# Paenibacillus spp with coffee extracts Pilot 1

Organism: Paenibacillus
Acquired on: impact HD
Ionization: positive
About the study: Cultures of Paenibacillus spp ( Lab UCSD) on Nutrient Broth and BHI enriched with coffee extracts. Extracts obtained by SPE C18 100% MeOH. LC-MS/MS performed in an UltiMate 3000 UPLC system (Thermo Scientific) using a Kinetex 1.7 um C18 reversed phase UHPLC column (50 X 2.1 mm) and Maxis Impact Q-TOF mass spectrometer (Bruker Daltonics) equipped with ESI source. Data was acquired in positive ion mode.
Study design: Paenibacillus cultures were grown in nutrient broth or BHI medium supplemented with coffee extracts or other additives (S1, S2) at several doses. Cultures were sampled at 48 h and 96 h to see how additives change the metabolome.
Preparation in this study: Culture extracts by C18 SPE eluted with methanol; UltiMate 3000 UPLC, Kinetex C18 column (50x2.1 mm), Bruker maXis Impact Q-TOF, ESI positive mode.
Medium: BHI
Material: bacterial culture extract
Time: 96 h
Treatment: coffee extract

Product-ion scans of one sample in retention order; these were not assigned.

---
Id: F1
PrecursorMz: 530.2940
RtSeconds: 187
m_z: [70.021,120.046,127.053,155.052,156.056,183.124,217.112,229.134,230.137,284.123,302.135]
abundance: [8,7,31,46,5,4,4,100,15,7,5]

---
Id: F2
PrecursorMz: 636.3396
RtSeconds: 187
m_z: [70.021,116.035,120.046,136.044,211.122,233.108,233.144,234.111,261.105,261.141,262.109,279.117,358.201,376.177,377.181]
abundance: [11,12,16,11,6,100,20,20,61,15,14,18,5,27,8]

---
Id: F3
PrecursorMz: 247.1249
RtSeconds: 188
m_z: [70.022,72.038,84.040,84.998,91.014,98.022,103.017,105.034,110.034,112.999,117.034,119.040,120.046,121.030,121.047,129.035,130.031,146.029,153.036,154.044,156.059,172.082,174.101,175.104,231.105]
abundance: [5,8,6,5,11,5,15,5,12,14,6,4,100,6,6,4,5,5,5,14,6,6,60,4,5]

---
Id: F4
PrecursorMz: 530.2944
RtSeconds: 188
m_z: [70.021,120.046,127.053,155.052,156.055,183.124,217.112,229.134,230.137,284.123,302.135]
abundance: [12,8,39,49,5,4,4,100,14,8,5]

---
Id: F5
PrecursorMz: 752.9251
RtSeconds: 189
m_z: [70.021,215.117,216.120,226.098,227.082,229.134,308.183,316.171,340.149,341.153,344.170,357.177,409.236,425.242,453.239,454.242,522.264,537.302,540.275,588.302,620.341,625.368,635.351,636.344,638.352,639.352,653.362,654.364]
abundance: [7,100,13,24,5,8,5,14,36,8,18,8,8,10,32,9,9,9,11,10,10,6,15,10,26,10,33,12]

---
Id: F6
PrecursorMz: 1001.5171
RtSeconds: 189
m_z: [183.124,229.133,230.093,231.096,233.109,261.107,337.212,338.215,365.208,366.212,408.185,440.248,484.286,505.242,512.288,528.282,577.300,594.323,595.327,596.329,741.400,742.402,744.409,745.419,772.407,773.409,984.484,1001.516]
abundance: [5,5,19,3,4,8,22,6,24,4,4,4,4,4,3,5,4,48,16,3,9,3,6,4,19,8,5,100]

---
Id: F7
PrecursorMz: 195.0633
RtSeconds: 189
m_z: [83.019,110.035,123.009,132.925,138.034,139.039,154.045,195.063]
abundance: [5,24,12,4,100,8,5,26]

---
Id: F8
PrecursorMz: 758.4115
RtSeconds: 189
m_z: [70.021,120.047,173.103,183.122,199.085,211.122,215.116,217.112,226.096,227.081,229.095,229.133,244.110,245.108,268.149,326.201,340.151,344.170,345.176,425.243,453.236,491.250,568.241,588.298,589.306,639.352,756.398,758.422]
abundance: [7,6,8,6,13,11,36,19,17,29,7,36,8,19,8,6,12,100,21,8,11,8,10,21,12,6,12,13]

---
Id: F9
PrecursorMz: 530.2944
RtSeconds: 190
m_z: [70.021,120.046,127.053,155.052,156.055,183.123,217.112,229.134,230.137,284.123,302.134]
abundance: [14,9,42,51,6,5,5,100,15,8,5]

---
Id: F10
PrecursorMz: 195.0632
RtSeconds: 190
m_z: [83.018,110.035,123.009,132.926,138.034,139.038,150.939,154.044,195.063]
abundance: [7,28,16,5,100,6,5,5,24]

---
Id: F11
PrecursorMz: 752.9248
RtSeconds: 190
m_z: [173.101,215.117,216.120,226.098,229.134,230.091,316.174,340.150,341.158,357.175,409.233,425.242,426.249,453.239,454.238,522.265,523.261,537.297,540.278,620.340,625.364,635.343,636.341,638.351,639.351,653.361,654.362,750.415]
abundance: [6,100,13,20,6,6,16,35,6,7,6,6,5,29,8,10,6,7,8,7,6,10,12,24,9,33,13,5]

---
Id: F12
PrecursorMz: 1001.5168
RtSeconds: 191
m_z: [120.046,155.052,211.124,217.110,229.134,230.092,261.106,337.210,341.172,365.208,366.211,497.265,498.266,528.277,562.267,594.320,595.329,609.338,741.392,742.396,744.410,745.409,772.405,773.410,800.446,984.472,985.499,1001.514]
abundance: [5,5,6,6,9,20,9,30,15,31,9,24,7,6,6,49,21,6,15,5,8,8,21,9,6,6,5,100]

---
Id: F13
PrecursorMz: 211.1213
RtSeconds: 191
m_z: [70.021,86.057,92.018,98.022,103.017,110.034,114.055,121.040,130.032,131.037,132.926,138.097,142.034,150.100,150.942,151.022,153.037,154.045,155.125,183.123,185.039,194.093,199.052,200.036,209.106,211.122]
abundance: [45,19,4,31,9,15,13,12,100,16,6,38,8,6,5,4,8,43,4,10,4,5,6,9,5,30]

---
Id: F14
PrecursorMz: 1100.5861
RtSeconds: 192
m_z: [217.113,230.093,245.110,252.117,263.122,337.212,338.214,360.181,365.208,366.212,399.194,440.243,577.297,594.324,595.327,596.327,609.340,610.340,838.450,839.454,840.454,871.475,872.480,1100.586]
abundance: [7,19,7,5,6,24,5,7,45,9,5,4,6,100,33,6,15,5,32,16,4,15,9,67]

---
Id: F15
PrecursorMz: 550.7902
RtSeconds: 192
m_z: [70.021,133.029,136.044,155.052,183.124,213.065,217.111,230.093,231.096,235.124,240.151,245.109,252.116,263.121,337.211,338.213,365.208,366.211,399.193]
abundance: [10,5,20,14,16,13,14,100,11,15,5,11,12,8,35,7,22,5,8]

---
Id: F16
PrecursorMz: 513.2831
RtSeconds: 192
m_z: [70.021,72.038,84.003,101.034,120.046,126.022,148.029,171.122,195.087,199.120,209.070,217.112,227.081,245.095,246.098,342.170,343.173,358.201,427.263,428.265,455.260,456.264,472.286,473.288,486.266]
abundance: [8,5,4,4,13,4,4,30,8,9,6,14,6,100,12,28,6,9,14,5,30,9,13,4,8]

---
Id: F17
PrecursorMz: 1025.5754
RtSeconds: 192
m_z: [245.096,342.169,355.150,373.160,455.260,472.286,555.327,583.322,584.326,653.402,682.391,781.464,782.467,783.468,827.434,828.437,829.440,1025.573]
abundance: [6,10,5,5,13,4,4,37,14,8,5,39,18,5,100,47,12,35]

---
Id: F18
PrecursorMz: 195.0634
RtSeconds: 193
m_z: [83.019,109.003,110.035,123.009,124.079,132.926,138.034,139.038,195.063]
abundance: [7,4,29,15,5,6,100,7,29]

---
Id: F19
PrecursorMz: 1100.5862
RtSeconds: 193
m_z: [217.111,230.093,245.109,263.122,337.211,338.214,360.181,365.208,366.211,399.193,440.243,577.297,594.324,595.326,596.329,609.340,610.342,838.450,839.453,840.456,871.476,872.478,1100.585]
abundance: [6,14,6,5,23,4,7,39,8,4,5,6,100,30,7,14,5,32,15,4,16,8,64]

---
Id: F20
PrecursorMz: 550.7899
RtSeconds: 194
m_z: [70.021,133.028,136.044,155.052,183.123,213.065,217.112,230.093,231.096,235.123,240.152,245.108,252.115,263.121,337.211,338.213,343.142,361.153,365.207,366.211,399.194]
abundance: [10,8,23,14,18,14,14,100,11,17,5,13,14,11,37,8,7,21,25,5,8]

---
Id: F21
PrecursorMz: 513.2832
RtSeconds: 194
m_z: [70.021,72.037,84.003,86.056,120.046,126.022,130.032,167.091,171.122,181.070,195.088,199.119,211.121,217.112,227.082,245.095,246.098,342.169,343.173,355.152,358.199,427.263,428.266,455.260,456.263,472.286,473.287,486.266]
abundance: [13,7,5,6,20,5,5,7,36,5,7,8,5,17,10,100,17,24,8,5,13,14,7,36,9,15,6,7]

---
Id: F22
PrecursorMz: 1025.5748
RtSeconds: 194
m_z: [245.097,342.170,373.162,455.259,472.288,583.323,584.326,653.404,654.400,682.395,781.465,782.465,783.471,827.434,828.436,829.434,1025.572]
abundance: [5,9,6,14,4,39,14,8,5,9,37,21,4,100,50,12,32]

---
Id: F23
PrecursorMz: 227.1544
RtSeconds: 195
m_z: [69.026,72.000,86.056,98.058,112.077,112.999,114.007,114.056,154.129,155.133,182.058,182.128,199.156,227.154]
abundance: [11,12,100,13,5,10,7,34,98,8,7,18,9,5]

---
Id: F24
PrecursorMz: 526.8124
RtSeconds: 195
m_z: [70.021,86.056,130.032,155.053,169.106,171.086,183.123,229.134,230.137,313.678,376.207,398.737,410.244,441.757,442.258,523.331]
abundance: [12,8,6,5,6,5,5,100,14,8,6,5,4,10,6,5]

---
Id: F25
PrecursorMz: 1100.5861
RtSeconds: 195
m_z: [217.111,230.093,245.109,263.120,337.213,338.217,360.180,365.208,366.211,399.194,440.242,577.300,594.323,595.326,596.329,609.340,610.344,838.453,839.453,840.459,871.479,872.478,1100.586]
abundance: [6,17,8,5,22,5,6,40,10,4,6,6,100,33,6,14,5,35,15,4,16,8,53]

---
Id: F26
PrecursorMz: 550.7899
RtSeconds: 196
m_z: [70.022,98.936,133.028,136.044,155.052,183.124,213.065,217.112,229.132,230.092,231.096,235.123,240.151,245.107,252.116,263.122,319.139,322.142,325.129,337.211,338.216,343.141,360.178,361.153,362.156,365.208,366.209,399.193]
abundance: [13,7,6,29,25,23,17,22,12,100,12,24,6,11,13,12,6,6,11,42,12,28,5,61,11,25,6,7]

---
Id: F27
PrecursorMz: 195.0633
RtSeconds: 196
m_z: [83.019,109.003,109.956,110.036,123.009,127.968,138.035,139.037,145.982,195.063]
abundance: [7,5,5,22,21,4,100,5,4,29]

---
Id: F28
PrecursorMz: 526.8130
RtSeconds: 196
m_z: [70.021,86.056,155.053,169.106,171.086,183.123,229.134,230.137,313.678,376.208,393.215,398.735,410.243,441.755,442.257,523.331]
abundance: [14,11,6,7,5,6,100,11,7,4,4,4,5,9,5,5]

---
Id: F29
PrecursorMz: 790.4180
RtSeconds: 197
m_z: [70.021,120.046,136.043,155.052,217.112,229.134,230.136,233.108,245.109,261.106,262.109,286.160,287.165,337.211,383.219,384.223,390.173,408.183,505.242,530.293,531.296,562.262,627.347,790.417]
abundance: [6,10,11,12,8,64,9,19,9,20,5,28,5,4,100,22,5,11,5,15,5,4,4,73]

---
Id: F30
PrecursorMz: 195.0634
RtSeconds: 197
m_z: [83.019,109.004,109.955,110.035,123.009,127.968,132.927,138.035,139.038,154.044,195.063]
abundance: [11,5,5,32,15,5,5,100,6,5,27]

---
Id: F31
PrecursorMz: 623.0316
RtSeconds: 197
m_z: [269.921,287.932,289.928,329.944,331.941,333.939,351.949,353.945,393.962,395.959,413.968,415.965,455.982,457.979,475.989,477.985,540.003,541.007,558.015,623.031]
abundance: [5,4,6,5,12,4,9,4,22,4,15,13,19,6,22,39,100,10,33,88]

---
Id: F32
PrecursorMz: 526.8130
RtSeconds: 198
m_z: [70.021,86.056,155.052,169.106,171.086,183.124,229.134,230.137,313.678,336.191,342.191,376.208,393.216,398.736,410.244,441.755,442.257,523.331]
abundance: [15,13,6,8,5,6,100,14,8,4,5,5,4,5,5,8,5,6]

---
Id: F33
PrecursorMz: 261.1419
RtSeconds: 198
m_z: [86.056,91.014,98.937,103.017,105.033,112.999,114.007,114.056,120.046,121.050,132.048,170.078,188.118,216.117]
abundance: [5,5,6,13,11,10,5,6,100,7,7,4,25,5]

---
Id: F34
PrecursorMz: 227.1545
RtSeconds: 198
m_z: [70.020,72.002,84.005,86.056,87.058,91.015,96.043,98.058,98.937,110.022,112.075,113.000,114.056,125.036,126.057,130.030,154.130,156.051,164.113,181.049,181.070,182.058,182.127,183.130,185.051,199.157,225.116,227.156]
abundance: [6,29,7,100,5,8,8,29,6,5,16,14,87,7,7,5,80,5,4,5,5,35,74,9,5,12,6,18]

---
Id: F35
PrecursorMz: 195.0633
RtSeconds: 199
m_z: [83.018,98.022,109.003,110.035,123.009,138.034,139.037,154.043,195.063]
abundance: [7,5,5,23,16,100,5,5,24]

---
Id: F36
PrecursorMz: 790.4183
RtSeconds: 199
m_z: [70.021,120.047,127.053,136.043,155.054,183.124,217.111,229.134,230.138,233.108,234.110,245.109,261.106,270.128,286.161,335.118,337.210,383.220,384.224,385.226,390.174,408.186,505.241,530.295,531.294,562.266,627.349,790.421]
abundance: [5,9,7,10,13,7,7,83,8,20,5,13,31,6,34,6,5,100,28,6,5,9,5,18,7,7,5,83]

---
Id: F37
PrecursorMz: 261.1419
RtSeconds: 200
m_z: [86.056,91.015,98.937,103.017,105.033,112.999,120.046,121.050,132.048,170.078,188.118]
abundance: [9,6,6,14,10,14,100,6,6,4,27]

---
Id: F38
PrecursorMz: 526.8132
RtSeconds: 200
m_z: [70.021,86.056,143.087,155.053,171.086,183.123,229.134,230.138,240.140,313.679,336.190,342.190,398.738,410.242,441.754,442.258,523.333]
abundance: [10,10,4,7,6,6,100,14,4,7,4,5,4,5,9,4,5]

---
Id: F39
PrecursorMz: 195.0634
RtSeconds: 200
m_z: [83.019,109.004,110.035,123.009,138.035,154.045,195.064]
abundance: [6,5,30,14,100,4,24]

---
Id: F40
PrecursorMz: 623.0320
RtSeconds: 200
m_z: [269.920,287.932,289.928,290.911,291.923,331.942,333.939,351.949,352.934,353.945,373.953,393.962,395.958,413.970,415.964,455.982,457.979,475.989,477.984,540.003,541.005,558.013,623.031]
abundance: [5,5,7,5,5,14,4,10,4,6,4,25,5,16,15,20,6,24,38,100,10,32,85]

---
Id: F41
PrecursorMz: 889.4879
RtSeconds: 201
m_z: [155.052,217.112,229.134,245.109,263.121,286.160,360.180,383.219,384.223,399.193,530.295,627.350,628.354,889.487]
abundance: [4,11,29,10,9,13,7,100,20,6,5,33,13,16]

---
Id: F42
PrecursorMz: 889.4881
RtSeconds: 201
m_z: [155.052,217.112,229.134,235.124,245.109,263.121,286.161,360.181,383.220,384.223,399.194,530.294,627.350,628.353,889.488]
abundance: [5,12,33,5,11,10,14,8,100,21,6,5,32,12,15]

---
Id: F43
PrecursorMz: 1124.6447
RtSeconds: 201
m_z: [342.170,344.171,454.224,455.261,472.233,583.323,584.326,585.328,653.402,682.392,781.464,782.466,783.470,926.505,927.507,928.511,1124.643]
abundance: [10,11,5,12,9,41,13,4,8,6,52,22,6,100,50,17,43]

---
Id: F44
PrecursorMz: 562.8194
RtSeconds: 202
m_z: [70.021,72.037,118.052,120.047,171.122,195.087,199.084,199.121,217.113,227.082,229.097,245.110,247.109,292.150,326.158,342.169,343.174,344.170,345.173,358.201,427.264,454.221,455.259,456.261,472.285,473.289,486.267,555.326]
abundance: [22,18,23,24,91,16,70,37,26,100,38,40,11,24,22,56,18,100,21,14,31,13,76,23,40,14,26,28]

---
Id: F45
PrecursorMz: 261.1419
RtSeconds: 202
m_z: [86.055,91.015,98.937,103.017,105.032,110.036,112.998,116.951,120.046,129.040,130.034,132.049,134.965,146.064,148.043,170.077,188.117,189.123]
abundance: [19,6,74,18,8,8,12,40,100,4,5,7,8,5,4,5,29,6]

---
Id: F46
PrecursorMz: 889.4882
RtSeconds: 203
m_z: [155.053,217.112,229.134,230.137,235.124,245.109,263.122,286.161,360.181,383.220,384.223,399.194,530.294,627.350,628.354,889.488]
abundance: [5,12,34,4,5,11,10,14,8,100,20,6,5,30,12,16]

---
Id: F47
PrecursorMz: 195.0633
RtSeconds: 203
m_z: [83.019,109.003,110.035,123.009,132.925,138.034,139.037,154.043,195.063]
abundance: [8,6,30,15,5,100,8,4,23]

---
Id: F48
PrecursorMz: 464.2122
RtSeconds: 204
m_z: [72.037,86.055,110.035,120.047,136.044,188.047,358.131,359.138,407.667,408.169,408.670,464.214]
abundance: [4,10,4,7,15,5,20,4,100,49,15,27]

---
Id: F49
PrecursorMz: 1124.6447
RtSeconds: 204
m_z: [120.046,229.100,230.091,342.171,344.168,365.210,454.225,455.260,456.265,472.231,555.333,583.323,584.325,585.323,594.322,653.404,654.418,682.390,781.464,782.467,783.468,827.435,926.503,927.509,928.507,1124.646]
abundance: [5,4,4,11,12,4,6,12,7,9,5,44,18,7,9,13,5,9,48,22,7,4,100,62,19,39]

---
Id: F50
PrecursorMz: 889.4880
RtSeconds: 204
m_z: [155.052,217.112,229.134,230.137,235.124,245.109,263.121,286.161,360.181,383.220,384.222,399.194,530.294,627.350,628.353,889.488]
abundance: [5,11,37,4,5,11,10,14,8,100,23,5,5,30,12,14]

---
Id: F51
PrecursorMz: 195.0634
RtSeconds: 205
m_z: [83.020,109.003,110.035,123.009,138.035,139.036,150.938,154.044,195.064]
abundance: [6,5,23,14,100,7,4,6,27]
